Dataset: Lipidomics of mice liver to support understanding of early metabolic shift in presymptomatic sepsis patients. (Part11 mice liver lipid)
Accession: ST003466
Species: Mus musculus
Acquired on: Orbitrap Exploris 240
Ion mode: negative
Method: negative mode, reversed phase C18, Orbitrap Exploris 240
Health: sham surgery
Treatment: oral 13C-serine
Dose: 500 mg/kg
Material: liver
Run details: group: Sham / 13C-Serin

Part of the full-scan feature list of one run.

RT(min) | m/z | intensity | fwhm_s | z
7.73 | 252.997 | 2.9e5 | 22 | -
7.73 | 254.957 | 1.8e5 | 10 | -
7.74 | 204.974 | 2.6e5 | 14 | -
7.74 | 261.892 | 1.3e5 | 10 | -
7.74 | 263.889 | 8.3e4 | 8 | -
7.74 | 274.960 | 8.1e4 | 18 | -
7.75 | 440.889 | 1.5e5 | 8 | -
7.75 | 225.002 | 6.7e4 | 27 | -
7.76 | 228.960 | 2.5e5 | 20 | -
7.76 | 257.955 | 9.2e4 | 13 | -
7.77 | 318.023 | 7.4e4 | 10 | -
7.78 | 843.167 | 2.5e5 | 7 | 1
7.78 | 467.189 | 7.3e4 | 19 | -
7.78 | 862.092 | 7.3e4 | 5 | -
7.78 | 212.946 | 7.0e4 | 18 | -
7.79 | 786.529 | 2.7e5 | 9 | 1
7.79 | 504.135 | 1.3e5 | 18 | -
7.79 | 1095.510 | 7.6e4 | 18 | 1
7.80 | 1496.069 | 6.8e4 | 9 | 1
7.81 | 964.549 | 2.8e5 | 14 | -
7.81 | 990.550 | 6.7e4 | 7 | 1
7.82 | 998.423 | 2.2e5 | 9 | -
7.82 | 567.088 | 2.1e5 | 7 | 1
7.82 | 814.539 | 2.0e5 | 9 | -
7.82 | 869.165 | 1.3e5 | 9 | 1
7.82 | 521.082 | 1.2e5 | 7 | -
7.82 | 880.196 | 1.1e5 | 7 | -
7.82 | 881.541 | 1.0e5 | 13 | 1
7.82 | 1088.491 | 1.0e5 | 12 | -
7.82 | 980.523 | 8.9e4 | 11 | -
7.82 | 522.083 | 7.0e4 | 6 | -
7.83 | 1094.508 | 1.3e5 | 15 | -
7.83 | 942.555 | 1.1e5 | 12 | 1
7.83 | 881.193 | 1.1e5 | 7 | 1
7.83 | 884.438 | 9.5e4 | 9 | -
7.83 | 326.187 | 7.6e4 | 18 | -
7.83 | 1087.485 | 7.1e4 | 8 | -
7.85 | 1026.520 | 3.0e5 | 14 | 1
7.85 | 845.565 | 1.3e5 | 12 | 1
7.85 | 893.155 | 1.3e5 | 7 | 1
7.85 | 912.536 | 1.2e5 | 11 | 1
7.85 | 942.408 | 8.2e4 | 14 | -
7.85 | 902.490 | 7.3e4 | 3 | -
7.86 | 1478.023 | 3.4e5 | 7 | 1
7.86 | 836.475 | 3.2e5 | 9 | 1
7.86 | 818.547 | 3.1e5 | 12 | -
7.86 | 900.481 | 3.0e5 | 9 | -
7.86 | 833.188 | 2.4e5 | 7 | 1
7.86 | 858.454 | 1.8e5 | 10 | -
7.86 | 1066.411 | 1.5e5 | 10 | 1
7.86 | 421.226 | 1.5e5 | 13 | 1
7.86 | 853.492 | 1.4e5 | 9 | 1
7.86 | 999.428 | 1.4e5 | 11 | 1
7.86 | 1005.443 | 1.3e5 | 11 | -
7.86 | 920.476 | 1.3e5 | 8 | 1
7.86 | 926.425 | 1.2e5 | 12 | -
7.86 | 815.542 | 1.2e5 | 9 | -
7.86 | 211.949 | 1.1e5 | 18 | -
7.86 | 962.550 | 8.3e4 | 10 | 1
7.86 | 982.445 | 8.0e4 | 9 | -
7.86 | 1089.494 | 8.0e4 | 12 | -
7.86 | 277.184 | 7.6e4 | 33 | -
7.86 | 880.436 | 7.3e4 | 7 | 1
7.86 | 865.458 | 7.0e4 | 11 | 1
7.86 | 892.432 | 6.8e4 | 5 | -
7.87 | 796.466 | 3.3e5 | 10 | 1
7.87 | 878.591 | 3.2e5 | 9 | 1
7.87 | 872.488 | 2.1e5 | 9 | 1
7.87 | 880.538 | 2.0e5 | 10 | -
7.87 | 879.194 | 1.7e5 | 7 | -
7.87 | 965.553 | 1.5e5 | 12 | 1
7.87 | 1072.429 | 9.0e4 | 10 | 1
7.87 | 885.451 | 8.0e4 | 7 | -
7.88 | 235.926 | 4.2e5 | 3 | -
7.88 | 217.866 | 3.4e5 | 3 | -
7.88 | 885.549 | 3.4e5 | 3 | -
7.88 | 207.837 | 3.3e5 | 6 | -
7.88 | 229.874 | 2.7e5 | 7 | -
7.88 | 229.921 | 2.7e5 | 3 | -
7.88 | 502.137 | 2.4e5 | 18 | 1
7.88 | 227.894 | 2.1e5 | 3 | -
7.88 | 231.918 | 2.1e5 | 3 | -
7.88 | 209.834 | 1.9e5 | 3 | -
7.88 | 512.166 | 1.7e5 | 14 | -
7.88 | 241.946 | 1.4e5 | 3 | -
7.88 | 271.921 | 1.3e5 | 12 | -
7.88 | 318.937 | 1.3e5 | 3 | -
7.88 | 883.433 | 9.1e4 | 8 | -
7.88 | 774.537 | 8.8e4 | 9 | 1
7.88 | 925.440 | 8.1e4 | 8 | -
7.88 | 997.421 | 6.8e4 | 10 | -
7.88 | 928.425 | 6.7e4 | 9 | -
7.89 | 852.492 | 2.1e5 | 10 | -
7.89 | 859.457 | 1.0e5 | 10 | -
7.89 | 886.441 | 1.0e5 | 9 | 1
7.89 | 1156.479 | 8.7e4 | 13 | -
7.90 | 1004.440 | 2.3e5 | 11 | -
7.90 | 942.470 | 1.7e5 | 10 | 1
7.90 | 876.490 | 1.2e5 | 12 | -
7.90 | 801.503 | 9.5e4 | 10 | -
